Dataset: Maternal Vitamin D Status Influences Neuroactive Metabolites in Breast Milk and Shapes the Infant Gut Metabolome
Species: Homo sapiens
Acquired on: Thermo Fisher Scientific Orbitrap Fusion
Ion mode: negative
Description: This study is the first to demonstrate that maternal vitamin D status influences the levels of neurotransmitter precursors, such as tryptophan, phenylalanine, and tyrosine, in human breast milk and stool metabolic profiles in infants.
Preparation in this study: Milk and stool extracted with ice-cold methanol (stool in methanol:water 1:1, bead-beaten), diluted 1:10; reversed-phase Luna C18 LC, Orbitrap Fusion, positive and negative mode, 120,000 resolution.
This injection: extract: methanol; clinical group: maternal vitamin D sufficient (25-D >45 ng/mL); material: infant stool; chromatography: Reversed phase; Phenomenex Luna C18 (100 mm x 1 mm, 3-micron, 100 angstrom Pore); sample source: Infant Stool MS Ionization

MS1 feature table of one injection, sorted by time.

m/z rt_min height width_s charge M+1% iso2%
368.1614 20.53 4.6e4 24 - - -
117.9286 20.53 4.7e4 8 - - -
115.9206 20.53 3.7e4 173 - - -
117.0192 20.57 5.5e4 24 - - -
231.9317 20.57 4.1e4 212 - - -
145.0506 20.57 3.5e4 17 - - -
112.9855 20.59 7.7e4 6 - - -
362.9828 20.59 2.5e4 44 - - -
178.8430 20.60 2.8e4 87 - - -
467.2472 20.60 1.2e5 34 - - -
145.0506 20.60 3.6e4 14 - - -
146.9233 20.60 2.1e4 6 - - -
176.8433 20.61 2.9e4 20 - - -
477.3221 20.61 2.2e4 9 - - -
362.9555 20.62 2.1e4 3 - - -
178.8404 20.62 2.1e4 86 - - -
468.2506 20.63 3.1e4 36 - - -
529.2842 20.64 2.6e4 89 - - -
169.9927 20.67 3.9e4 26 - - -
362.9558 20.67 2.4e4 15 - - -
146.9233 20.69 2.2e4 7 - - -
479.3378 20.70 3.9e4 10 1 31 -
389.2695 20.76 7.8e4 9 - - -
437.2813 20.76 4.1e4 9 - - -
457.2569 20.78 3.6e4 9 - - -
390.2728 20.78 2.2e4 10 1 17 -
425.2001 20.80 6.4e4 25 - - -
169.9927 20.81 4.3e4 19 - - -
639.4109 20.81 2.4e4 10 1 38 -
117.9286 20.86 5.0e4 5 - - -
526.3151 20.89 1.3e5 10 1 26 5
112.9855 20.89 8.4e4 15 - - -
455.2472 20.89 6.3e4 46 - - -
315.2538 20.89 5.1e4 11 1 26 -
213.9638 20.91 1.0e5 27 - - -
495.3328 20.91 4.0e4 9 1 34 -
362.9555 20.92 2.3e4 11 - - -
117.9286 20.92 4.6e4 3 - - -
192.9288 20.93 3.3e4 55 - - -
449.3271 20.93 3.0e4 11 1 31 -
517.2306 20.93 2.2e4 20 1 20 -
498.2976 20.96 3.9e4 31 - - -
202.0712 20.96 2.1e4 4 - - -
516.2273 20.97 7.9e4 22 - - -
497.2943 20.98 1.2e5 34 - - -
392.2626 20.98 9.3e4 10 1 27 -
176.8433 21.00 3.0e4 69 - - -
313.2383 21.02 6.1e4 10 1 20 -
112.9855 21.03 7.8e4 6 - - -
399.2009 21.03 2.6e4 26 1 30 -
398.2085 21.05 1.4e5 29 - - -
146.9386 21.06 6.5e4 36 - - -
112.9855 21.06 7.9e4 13 - - -
190.9284 21.07 1.1e5 199 - - -
412.1878 21.07 3.3e4 39 - - -
463.3065 21.08 5.6e4 10 1 27 -
431.2107 21.08 3.5e4 17 - - -
146.9233 21.08 2.0e4 24 - - -
117.0192 21.09 5.5e4 20 - - -
169.9927 21.10 3.7e4 46 - - -
145.0506 21.13 3.3e4 12 - - -
464.2782 21.15 2.6e4 10 1 31 -
362.9555 21.15 2.6e4 15 - - -
146.9386 21.16 6.2e4 48 - - -
443.3489 21.17 4.6e4 11 - - -
459.2057 21.17 4.3e4 20 1 28 -
283.1914 21.17 2.1e4 35 1 21 -
637.3800 21.18 7.4e4 10 - - -
564.3302 21.18 5.6e4 10 - - -
117.9286 21.20 4.6e4 5 - - -
638.3834 21.20 2.6e4 10 1 23 -
427.1794 21.21 3.9e4 29 1 26 -
479.3377 21.26 1.2e5 11 1 31 -
362.9825 21.26 2.3e4 6 - - -
146.9233 21.26 2.1e4 3 - - -
470.2298 21.26 9.3e4 29 - - -
117.0192 21.26 5.4e4 6 - - -
131.0713 21.27 8.8e4 57 - - -
146.9233 21.28 2.0e4 5 - - -
117.9286 21.31 4.6e4 4 - - -
501.2721 21.31 9.9e4 18 1 17 -
315.2538 21.31 9.1e4 10 1 17 -
362.9559 21.32 2.4e4 21 - - -
362.9830 21.33 2.8e4 5 - - -
117.0192 21.34 5.0e4 4 - - -
513.2892 21.34 4.7e4 47 - - -
117.9286 21.37 5.1e4 4 - - -
146.9233 21.37 2.1e4 5 - - -
483.2058 21.41 2.5e4 31 - - -
545.2791 21.42 3.5e4 41 - - -
362.9831 21.42 2.5e4 5 - - -
117.9286 21.43 4.8e4 3 - - -
443.1744 21.44 2.2e4 41 1 29 -
112.9855 21.45 8.1e4 4 - - -
117.0192 21.47 4.7e4 6 - - -
362.9569 21.47 2.0e4 4 - - -
362.9824 21.48 2.5e4 11 - - -
391.2881 21.48 2.2e4 77 - - -
117.0192 21.50 5.0e4 3 - - -
362.9549 21.51 2.2e4 5 - - -
